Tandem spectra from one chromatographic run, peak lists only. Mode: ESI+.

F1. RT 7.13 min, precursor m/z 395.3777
- medium, 10 to 50%: 107.0856, 111.1179, 117.0701, 125.1314, 130.0770, 173.1322, 187.1485, 213.1630, 227.1787, 241.1943, 247.2399, 255.2111, 275.2732, 301.2884
- strong, over 50%: 133.1007, 145.1008, 147.1169, 159.1161

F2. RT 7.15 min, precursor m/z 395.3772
- medium, 10 to 50%: 105.0688, 111.1199, 117.0682, 119.0841, 129.0693, 131.0862, 157.0989, 173.1329, 189.1599, 199.1458, 255.2059, 275.2719, 301.2924
- strong, over 50%: 133.0997, 145.1002, 147.1166, 159.1180, 241.1940

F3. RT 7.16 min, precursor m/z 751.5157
- strong, over 50%: 213.1597, 221.1409, 250.1626, 298.1689, 311.2966, 313.8529, 340.9388, 342.8761, 353.1943, 360.0424, 388.2449, 436.8805, 461.3108, 465.3334, 500.0845, 508.6079, 631.0204, 681.6655

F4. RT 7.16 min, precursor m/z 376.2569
- medium, 10 to 50%: 151.0997, 159.0012, 174.1415, 186.1288, 213.0668, 231.0908, 232.1234, 243.1777, 254.2957, 262.1322, 289.1345, 356.1597, 365.7841, 368.7686
- strong, over 50%: 173.1485, 203.1095, 249.1035, 347.1743

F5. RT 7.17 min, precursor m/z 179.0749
- weak, up to 10%: 89.0353, 102.9207, 103.0540, 115.9597, 118.0419, 131.0499, 132.0608, 134.0622, 135.9379, 137.9784, 143.9572, 163.0595
- medium, 10 to 50%: 133.0631, 162.0622
- strong, over 50%: 161.0596

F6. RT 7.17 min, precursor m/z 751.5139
- medium, 10 to 50%: 147.0027, 174.1599
- strong, over 50%: 117.0864, 133.0839, 161.0484, 173.1613, 263.1407, 270.2183, 278.1785, 299.8225, 357.2825, 357.7035, 420.4694, 425.8228, 503.3398, 595.9576, 743.0490, 743.5606

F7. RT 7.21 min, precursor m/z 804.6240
- medium, 10 to 50%: 131.0659, 190.1229, 210.1170, 221.1375, 256.1633, 265.1645, 376.9327, 397.2415, 495.4094, 777.5748, 785.7792, 800.4767
- strong, over 50%: 117.0906, 133.0869, 177.1097, 199.1225, 243.1495, 801.3251

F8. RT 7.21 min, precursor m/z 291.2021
- weak, up to 10%: 90.0448, 94.0406, 102.0491, 103.0540, 105.0676, 107.0681, 163.0656, 168.9364, 178.0629, 181.0735, 221.8944, 226.9576
- medium, 10 to 50%: 118.0400, 133.0637, 162.0605, 180.0701
- strong, over 50%: 161.0591, 179.0704

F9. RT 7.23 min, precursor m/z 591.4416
- weak, up to 10%: 124.0814, 155.0983, 166.0896, 188.1004, 206.1446, 221.1378, 234.1451, 314.8681, 320.1715, 377.2069, 413.3698, 429.3707, 430.3780
- medium, 10 to 50%: 133.0868, 146.0924, 177.1121, 412.3652
- strong, over 50%: 411.3602

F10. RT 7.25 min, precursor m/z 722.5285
- medium, 10 to 50%: 102.0679, 124.0791, 146.0938, 168.1053, 190.1191, 199.1245, 210.1141, 221.1369, 234.1442, 243.1510, 253.2862, 265.1639, 287.1796, 341.3377, 385.3616, 397.2390
- strong, over 50%: 133.0851, 177.1120

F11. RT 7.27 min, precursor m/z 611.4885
- weak, up to 10%: 188.1014, 371.2268
- medium, 10 to 50%: 102.0662, 117.0918, 146.0923, 155.0984, 168.1064, 178.1130, 190.1204, 199.1242, 212.1331, 221.1369, 243.1499, 265.1668, 353.2165
- strong, over 50%: 124.0800, 133.0853, 177.1120

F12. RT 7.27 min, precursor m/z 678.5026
- medium, 10 to 50%: 139.0477, 177.1174, 195.0345, 232.1263, 318.1965, 332.1924, 339.0471, 358.7608, 552.0109
- strong, over 50%: 171.1140, 221.1385, 244.1614, 252.1728, 257.8206, 322.1952, 411.8911, 497.6864, 601.8056

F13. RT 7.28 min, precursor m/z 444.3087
- weak, up to 10%: 103.0538, 124.9911, 137.1320, 153.1005, 177.1134, 215.1608, 233.1850, 234.1785, 364.3499, 378.2346, 384.1853, 405.3325, 442.3245
- medium, 10 to 50%: 133.0839, 151.0952, 285.2797, 348.3220
- strong, over 50%: 347.3151

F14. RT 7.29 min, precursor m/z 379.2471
- weak, up to 10%: 104.0499, 176.0581, 178.0743, 205.0767, 220.0738, 252.0912, 377.2029
- medium, 10 to 50%: 105.0343, 177.0721, 203.0710, 204.0791, 232.0746, 233.0764, 251.0886
- strong, over 50%: 250.0852

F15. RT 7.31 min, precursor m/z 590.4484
- medium, 10 to 50%: 102.0674, 124.0804, 131.0703, 144.0765, 146.0934, 155.0975, 175.0948, 178.1144, 188.1022, 190.1262, 199.1239, 210.1139, 243.1490, 265.1595, 397.2458
- strong, over 50%: 133.0852, 177.1118, 221.1390

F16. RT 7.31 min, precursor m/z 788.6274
- medium, 10 to 50%: 177.1162, 286.9949, 387.1647, 388.2491, 419.2297, 480.8925, 771.5799, 772.5849, 778.8455, 785.6627
- strong, over 50%: 115.1121, 173.1536, 184.0701, 231.1920, 265.1765, 348.2834, 414.2756, 425.3091

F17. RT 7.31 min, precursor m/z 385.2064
- medium, 10 to 50%: 115.9833, 128.9758, 155.1096, 158.0276, 160.1013, 204.0843, 218.9988, 251.9899, 290.0173, 303.0432, 321.0117, 355.1813, 369.3931, 383.1848, 383.3137, 383.4106
- strong, over 50%: 272.0663, 368.3857

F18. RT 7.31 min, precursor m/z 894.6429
- medium, 10 to 50%: 109.0626, 133.0857, 146.0954, 161.0586, 200.0110, 232.0762, 232.1296, 250.8015, 323.7497, 328.1755, 792.8287, 852.5768, 853.5682, 854.5532, 854.5911, 890.6577
- strong, over 50%: 851.5673, 891.6806

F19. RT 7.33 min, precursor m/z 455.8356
- medium, 10 to 50%: 115.0720, 117.0898, 133.0881, 157.1217, 186.1263, 206.1416, 215.1675, 241.2442, 262.2016, 264.1740, 293.2075, 371.2384, 413.3755, 429.8369, 447.3086, 447.8066
- strong, over 50%: 436.3673, 453.3976

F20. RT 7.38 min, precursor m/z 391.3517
- weak, up to 10%: 97.0978, 113.1338, 121.1002, 127.1437, 178.1136, 253.0482, 388.4058
- medium, 10 to 50%: 107.0709, 141.1629, 151.0980, 177.1115, 196.1230, 197.2281, 285.2829, 295.2616, 389.3970
- strong, over 50%: 133.0859, 195.1216

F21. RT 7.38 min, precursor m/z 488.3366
- weak, up to 10%: 124.0786, 133.0892, 146.0858, 177.1138, 187.1528, 241.2502, 310.3723, 313.2053, 340.3115, 378.9235, 390.0296, 395.3443, 403.2501, 409.3683, 426.2457
- medium, 10 to 50%: 195.1249, 392.3437
- strong, over 50%: 391.3422

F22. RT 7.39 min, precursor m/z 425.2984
- strong, over 50%: 98.9837, 145.1046, 151.1096, 172.1406, 235.2508, 340.1281, 359.2108, 405.3426, 416.2607, 423.3245

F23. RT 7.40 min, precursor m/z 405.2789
- medium, 10 to 50%: 115.1124, 172.1432, 173.1509, 203.1145, 214.1563, 231.1940, 233.1747, 243.1733, 272.1923, 289.1307, 289.2368, 307.1397, 347.1762, 391.3429, 394.8062, 397.2822, 397.7816
- strong, over 50%: 171.1364

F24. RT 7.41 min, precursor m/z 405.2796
- medium, 10 to 50%: 115.1111, 172.1381, 203.1090, 214.1529, 231.0947, 232.1324, 234.1330, 249.0995, 251.0491, 287.1127, 307.1410, 361.2884, 395.3109, 397.2936, 403.3377
- strong, over 50%: 171.1382, 173.1530, 391.3402

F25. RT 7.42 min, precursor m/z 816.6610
- strong, over 50%: 115.1118, 124.0784, 173.1505, 177.1082, 196.0911, 205.0186, 231.1938, 259.1472, 303.8951, 317.3071, 413.3330, 427.0750, 484.8066, 740.7010, 743.8589, 744.3145, 745.4160, 775.4974

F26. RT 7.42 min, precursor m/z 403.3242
- medium, 10 to 50%: 173.0504, 203.1154, 243.1787, 249.2061, 271.1244, 289.1273, 307.1445, 352.3952, 356.8542, 383.4078, 386.7846, 397.2895
- strong, over 50%: 173.1546, 232.1331, 347.1731, 394.8059, 400.4120, 401.4170

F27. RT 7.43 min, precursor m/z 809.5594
- strong, over 50%: 124.0828, 133.0882, 164.0343, 190.1187, 212.1333, 222.1255, 245.1068, 300.6768, 360.4234, 411.2620, 470.1319, 619.4720, 726.7529, 754.1587, 784.4644, 788.8641, 794.8111, 805.5184

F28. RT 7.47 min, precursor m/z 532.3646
- weak, up to 10%: 133.0854, 195.1205, 198.2237, 289.1981, 328.2327, 373.3245, 454.4018
- medium, 10 to 50%: 177.1123, 196.1382, 221.1457, 270.1299, 388.2760, 436.3690, 437.3737, 452.3957, 453.3948, 530.8474
- strong, over 50%: 435.3652

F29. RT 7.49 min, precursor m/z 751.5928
- medium, 10 to 50%: 97.0978, 116.1187, 231.1950, 287.1767, 595.2638, 603.4116, 652.4347, 683.2600, 702.7080, 712.3857, 743.9457
- strong, over 50%: 115.1106, 117.0880, 133.0856, 144.0766, 173.1527, 743.0656, 749.5292

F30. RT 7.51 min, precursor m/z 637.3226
- medium, 10 to 50%: 102.0672, 117.0895, 124.0805, 146.0950, 155.0983, 168.1077, 177.1116, 199.1234, 221.1369, 265.1640, 266.1712, 287.1768, 309.1891, 337.0233, 341.3416, 581.2372, 582.2443
- strong, over 50%: 133.0857

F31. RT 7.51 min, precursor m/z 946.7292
- medium, 10 to 50%: 117.0918, 175.1319, 215.1643, 233.1786, 273.2058, 389.2758, 659.1958, 660.3704, 728.5923, 789.2549, 817.5599, 843.4739, 892.7745, 922.6996, 929.6700
- strong, over 50%: 157.1219, 331.2439, 944.6971

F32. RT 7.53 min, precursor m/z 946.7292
- medium, 10 to 50%: 115.0733, 117.0885, 145.0182, 207.0560, 212.1332, 215.1632, 216.1684, 233.1734, 273.2040, 274.2035, 291.2208, 331.2469, 909.6142, 929.6816, 930.6802, 932.6666, 944.6879
- strong, over 50%: 157.1220

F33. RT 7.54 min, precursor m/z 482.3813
- weak, up to 10%: 463.7992
- medium, 10 to 50%: 117.0918, 157.1215, 206.1380, 215.1649, 233.1774, 235.1593, 264.1812, 273.2049, 290.7237, 331.2441, 474.3585, 474.8566, 475.3561, 476.8335, 477.3449
- strong, over 50%: 473.8546, 476.3329

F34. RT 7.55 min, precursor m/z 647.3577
- medium, 10 to 50%: 146.0933, 168.1068, 188.1003, 190.1150, 199.1229, 232.1276, 254.1428, 265.1638, 358.2678, 358.7680, 380.2844, 420.9636, 527.3973
- strong, over 50%: 133.0845, 166.0898, 177.1105, 210.1158, 221.1364

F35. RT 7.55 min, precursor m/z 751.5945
- medium, 10 to 50%: 124.0801, 133.0876, 155.0995, 175.0904, 221.1389, 231.1930, 341.3412, 375.2373, 463.2812, 664.4485, 743.5661, 746.9797, 747.4727, 748.9697
- strong, over 50%: 115.1098, 117.0886, 173.1527, 177.1101

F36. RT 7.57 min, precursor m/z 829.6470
- weak, up to 10%: 159.1331, 184.0781, 235.1928, 249.2066, 307.2471, 309.2246, 348.2831, 349.2553, 523.3981
- medium, 10 to 50%: 115.1119, 117.0872, 174.1530, 175.1298, 232.1996, 289.2369, 405.3250
- strong, over 50%: 173.1537, 231.1952

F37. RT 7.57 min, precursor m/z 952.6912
- medium, 10 to 50%: 117.0800, 117.0972, 173.1014, 274.2070, 604.5396, 620.5275, 853.5945, 885.7877, 886.8145, 911.6190, 950.4946, 950.7287
- strong, over 50%: 603.5343, 619.5337, 909.6074, 910.6151, 948.7099, 949.7029

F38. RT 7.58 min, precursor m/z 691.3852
- medium, 10 to 50%: 177.1124, 199.1346, 221.1386, 239.0766, 243.1547, 265.1028, 349.2300, 353.2093, 523.3537, 590.4294, 611.4709, 680.9798, 681.4802, 683.9670, 687.5452, 689.4902
- strong, over 50%: 133.0861, 571.4181

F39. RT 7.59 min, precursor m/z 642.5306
- medium, 10 to 50%: 117.0921, 133.0860, 175.1321, 177.1097, 221.1369, 353.2137, 358.2791, 366.2482, 407.8261, 415.2463, 493.4290, 571.7708, 581.4573, 626.4895, 628.5009, 636.9498, 637.9464
- strong, over 50%: 625.4853

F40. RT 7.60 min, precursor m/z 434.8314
- medium, 10 to 50%: 117.0911, 174.1539, 231.1956, 233.1730, 272.1960, 289.2390, 298.7346, 301.2142, 415.3156, 423.8289, 424.3345, 426.8121, 427.3122
- strong, over 50%: 115.1104, 173.1528, 214.1551, 243.1759, 426.3075

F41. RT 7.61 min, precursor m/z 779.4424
- medium, 10 to 50%: 154.0614, 183.0737, 221.1350, 239.0855, 331.1767, 337.8731, 350.2264, 660.4769, 661.4689, 677.4700, 678.4790, 679.4892, 699.5232, 736.1898, 738.4733, 776.0400, 777.3588
- strong, over 50%: 659.4698

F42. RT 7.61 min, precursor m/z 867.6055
- medium, 10 to 50%: 111.0502, 155.1046, 249.1134, 309.2782, 471.8061, 477.3629, 548.8905, 740.6685, 747.5147
- strong, over 50%: 263.1988, 271.7074, 363.2182, 736.3873, 749.5245, 766.5417, 767.5367, 787.5749, 834.7549

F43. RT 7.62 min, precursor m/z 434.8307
- medium, 10 to 50%: 115.1104, 117.0891, 174.1555, 185.1308, 214.1562, 231.1953, 233.1763, 243.1784, 269.7191, 272.1978, 289.1364, 349.2584, 405.2109, 423.8285, 424.3302, 426.8095
- strong, over 50%: 173.1530, 426.3055

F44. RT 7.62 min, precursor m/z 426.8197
- medium, 10 to 50%: 115.1108, 117.0912, 174.1558, 175.1328, 185.1341, 203.1631, 215.1256, 231.1963, 233.1723, 243.1760, 289.2373, 371.2392, 387.2738, 424.3306, 424.8396, 426.8138
- strong, over 50%: 173.1528, 214.1549

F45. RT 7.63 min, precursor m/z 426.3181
- medium, 10 to 50%: 117.0901, 174.1462, 185.1322, 193.1455, 231.1947, 233.1738, 243.1775, 272.1972, 289.2390, 311.2174, 347.2798, 369.2621, 371.2375, 423.8269, 424.3341
- strong, over 50%: 115.1118, 173.1531, 214.1554

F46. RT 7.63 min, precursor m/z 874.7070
- medium, 10 to 50%: 327.1927, 523.4025, 529.3047, 757.0223, 872.7206
- strong, over 50%: 102.0953, 115.1117, 173.1510, 230.0410, 231.1901, 287.8305, 401.1564, 414.3764, 451.0601, 463.3412, 474.3399, 852.6042, 870.5778

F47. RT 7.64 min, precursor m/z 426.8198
- weak, up to 10%: 118.0936, 301.2176
- medium, 10 to 50%: 115.1114, 117.0902, 174.1559, 175.1326, 185.1344, 214.1554, 231.1940, 233.1729, 243.1748, 269.7226, 272.1986, 289.2337, 311.2166, 387.2726, 424.3287
- strong, over 50%: 173.1527

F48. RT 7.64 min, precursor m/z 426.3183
- medium, 10 to 50%: 115.1121, 117.0900, 157.1205, 174.1551, 175.1329, 185.1348, 214.1543, 231.1962, 232.1979, 233.1745, 241.2005, 243.1730, 269.7146, 289.2292, 291.2147, 387.2697, 424.3258
- strong, over 50%: 173.1532

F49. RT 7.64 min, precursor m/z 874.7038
- medium, 10 to 50%: 115.1091, 139.0336, 174.1545, 218.0698, 221.1487, 231.1971, 378.3544, 408.2877, 715.2430, 764.3480, 832.2791, 837.3758
- strong, over 50%: 173.1528, 189.0450, 463.4224, 781.3712, 870.5759, 871.5953

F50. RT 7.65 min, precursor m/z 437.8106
- medium, 10 to 50%: 115.1120, 135.1162, 185.1322, 215.1613, 231.0825, 231.1939, 233.1755, 243.1755, 273.1642, 339.2775, 419.2475, 426.3050, 427.3047
- strong, over 50%: 173.1528, 214.1528, 426.8076, 434.7932, 435.2890

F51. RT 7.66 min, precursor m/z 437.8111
- medium, 10 to 50%: 185.1292, 231.1943, 272.1950, 301.2160, 419.2406, 427.3065, 427.8140, 434.7912, 435.3046, 435.7944, 435.8250, 436.2866
- strong, over 50%: 115.1116, 173.1533, 214.1552, 426.3055, 426.8089, 435.2985

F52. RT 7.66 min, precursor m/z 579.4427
- strong, over 50%: 124.0784, 133.0169, 133.0866, 133.1063, 144.0741, 187.0467, 341.3316, 441.2270, 458.7905, 493.1595, 518.2845, 562.3918, 570.9188, 571.4155, 571.9069, 572.4080, 573.3800, 574.3884

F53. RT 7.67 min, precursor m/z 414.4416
- weak, up to 10%: 95.0850, 99.0792, 107.0724, 115.0737, 116.1140, 118.0954, 176.1343, 291.2162, 352.3940
- medium, 10 to 50%: 115.1111, 173.1538, 175.1326, 233.1714, 317.3023, 378.4072, 397.4231
- strong, over 50%: 117.0904, 396.4183

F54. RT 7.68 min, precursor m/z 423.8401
- weak, up to 10%: 301.7119
- medium, 10 to 50%: 115.1117, 117.0902, 174.1581, 175.1315, 185.1334, 195.1222, 214.1551, 231.1952, 233.1767, 269.7180, 272.1937, 289.2354, 291.2149, 347.2774, 406.3616
- strong, over 50%: 173.1525, 405.3566

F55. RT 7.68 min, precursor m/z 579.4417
- strong, over 50%: 102.0672, 106.0727, 124.0783, 177.1069, 366.2633, 461.2765, 495.2899, 500.2356, 501.3345, 502.0426, 570.9109, 571.4175, 571.9113, 572.4174, 572.9217, 573.3915, 573.9041, 576.1956

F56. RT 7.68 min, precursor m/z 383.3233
- medium, 10 to 50%: 381.3202
- strong, over 50%: 133.0008, 151.0973, 152.0543, 164.9624, 184.0703, 276.8702, 366.3013, 381.2667

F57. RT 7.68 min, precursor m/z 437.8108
- medium, 10 to 50%: 117.0942, 173.1546, 231.1925, 232.1964, 272.2011, 340.2932, 355.2425, 419.2423, 420.2523, 426.3055, 426.8086, 427.3103, 429.2760, 434.8180, 435.2991, 436.0860
- strong, over 50%: 214.1540, 339.2857

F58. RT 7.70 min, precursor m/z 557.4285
- medium, 10 to 50%: 102.0666, 133.0869, 177.1119, 223.0620, 407.8218, 421.2386, 436.7714, 485.3371, 533.8701, 549.9055, 551.3781, 554.4059, 555.2924, 555.4272
- strong, over 50%: 371.0951, 372.1085, 548.8997, 549.4039

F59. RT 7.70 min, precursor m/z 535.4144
- weak, up to 10%: 243.1511, 254.1369, 414.7649, 533.0665
- medium, 10 to 50%: 133.0847, 155.1812, 177.1107, 255.1205, 333.1903, 453.6901, 527.0084, 527.8901, 529.3642, 529.8715, 530.3776, 533.3535
- strong, over 50%: 526.8848, 527.3871

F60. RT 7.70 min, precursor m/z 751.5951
- medium, 10 to 50%: 174.1563, 175.1306, 217.1899, 387.2650, 422.3751, 485.3536, 503.3440, 679.4518, 744.0626, 747.0555
- strong, over 50%: 115.1124, 117.0890, 173.1529, 177.1133, 231.1990, 233.1748, 743.0568, 743.5632

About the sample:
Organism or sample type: Homo sapiens
Instrument: maXis
This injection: material: skin swab
Data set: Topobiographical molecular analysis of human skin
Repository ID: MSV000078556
